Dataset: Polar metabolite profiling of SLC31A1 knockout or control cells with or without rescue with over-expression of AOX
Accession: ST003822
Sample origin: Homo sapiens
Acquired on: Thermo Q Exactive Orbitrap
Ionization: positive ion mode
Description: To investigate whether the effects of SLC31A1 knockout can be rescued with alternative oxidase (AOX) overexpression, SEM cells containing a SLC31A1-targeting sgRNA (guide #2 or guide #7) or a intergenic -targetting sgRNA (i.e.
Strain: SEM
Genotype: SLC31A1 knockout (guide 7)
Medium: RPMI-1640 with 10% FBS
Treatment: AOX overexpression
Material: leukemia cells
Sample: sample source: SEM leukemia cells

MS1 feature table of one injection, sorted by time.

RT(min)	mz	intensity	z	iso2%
10.03	325.075	2.6e5	-	-
10.03	366.071	7.8e4	-	-
10.03	177.066	6.8e4	-	-
10.03	217.082	6.1e4	-	-
10.03	183.076	6.0e4	-	-
10.03	201.087	5.9e4	-	-
10.03	145.061	5.4e4	-	-
10.06	230.113	3.4e5	-	-
10.06	757.081	1.9e5	1	-
10.06	380.117	1.1e5	-	-
10.06	359.108	1.1e5	-	-
10.06	414.076	1.1e5	-	-
10.06	595.112	8.5e4	-	-
10.06	381.041	8.3e4	-	-
10.06	330.064	7.7e4	-	-
10.06	405.099	6.6e4	-	-
10.06	371.059	6.5e4	-	-
10.06	233.077	6.3e4	-	-
10.06	362.082	5.6e4	-	-
10.06	244.045	5.4e4	-	-
10.06	422.128	5.4e4	-	-
10.06	163.075	5.3e4	-	-
10.06	300.092	3.8e4	-	-
10.08	338.118	3.5e5	-	-
10.08	324.091	3.1e5	-	-
10.08	129.018	2.7e5	-	-
10.08	386.118	1.6e5	-	-
10.08	396.112	1.0e5	-	-
10.08	658.025	9.3e4	-	-
10.08	202.071	8.8e4	-	-
10.08	232.101	7.9e4	-	-
10.08	188.055	6.9e4	-	-
10.08	318.081	6.5e4	-	-
10.08	301.066	6.4e4	-	-
10.08	344.058	4.7e4	-	-
10.08	132.102	4.7e4	-	-
10.08	227.066	4.2e4	-	-
10.08	159.029	3.9e4	-	-
10.11	246.061	1.3e5	-	-
10.11	262.103	1.0e5	-	-
10.11	226.056	9.9e4	-	-
10.11	235.092	7.7e4	-	-
10.11	277.066	7.6e4	-	-
10.11	192.087	6.1e4	-	-
10.11	187.071	6.0e4	-	-
10.11	388.144	4.8e4	-	-
10.11	259.044	4.5e4	-	-
10.11	140.126	4.5e4	-	-
10.11	176.092	3.6e4	-	-
10.13	249.045	4.2e5	-	-
10.13	231.011	2.3e5	-	-
10.13	412.107	4.8e4	-	-
10.13	178.071	4.2e4	-	-
10.13	375.150	4.0e4	-	-
10.16	359.069	2.1e5	-	-
10.16	358.097	1.6e5	-	-
10.16	439.019	9.1e4	-	-
10.16	171.040	7.2e4	-	-
10.16	241.031	6.9e4	-	-
10.16	310.124	6.8e4	-	-
10.16	379.133	6.7e4	-	-
10.16	270.059	6.1e4	-	-
10.16	445.137	4.4e4	-	-
10.18	137.046	3.5e5	-	-
10.18	277.139	1.4e5	-	-
10.18	183.124	1.2e5	-	-
10.18	290.098	9.9e4	-	-
10.18	206.066	8.9e4	-	-
10.18	422.140	7.8e4	-	-
10.18	461.014	5.6e4	-	-
10.18	146.165	5.3e4	-	-
10.18	461.358	4.5e4	-	-
10.18	229.199	4.1e4	-	-
10.18	297.060	3.9e4	-	-
10.21	266.087	3.6e5	-	-
10.21	204.050	1.2e5	-	-
10.21	209.003	1.1e5	-	-
10.21	332.060	7.7e4	-	-
10.21	371.035	7.2e4	-	-
10.21	194.085	4.6e4	-	-
10.21	84.064	3.8e4	-	-
10.21	170.045	3.4e4	-	-
10.23	154.098	3.0e5	-	-
10.23	264.071	1.9e5	-	-
10.23	363.053	1.9e5	-	-
10.23	127.039	4.6e4	-	-
10.23	168.085	4.3e4	-	-
10.26	221.077	1.8e5	-	-
10.26	236.076	1.1e5	-	-
10.26	404.128	8.5e4	-	-
10.26	207.061	7.8e4	-	-
10.26	529.082	7.6e4	-	-
10.26	418.096	7.2e4	-	-
10.26	255.109	5.7e4	-	-
10.26	211.024	4.1e4	-	-
10.28	391.086	3.8e5	1	-
10.28	314.108	2.4e5	-	-
10.28	401.070	1.4e5	-	-
10.28	353.107	1.0e5	-	-
10.28	335.096	8.2e4	-	-
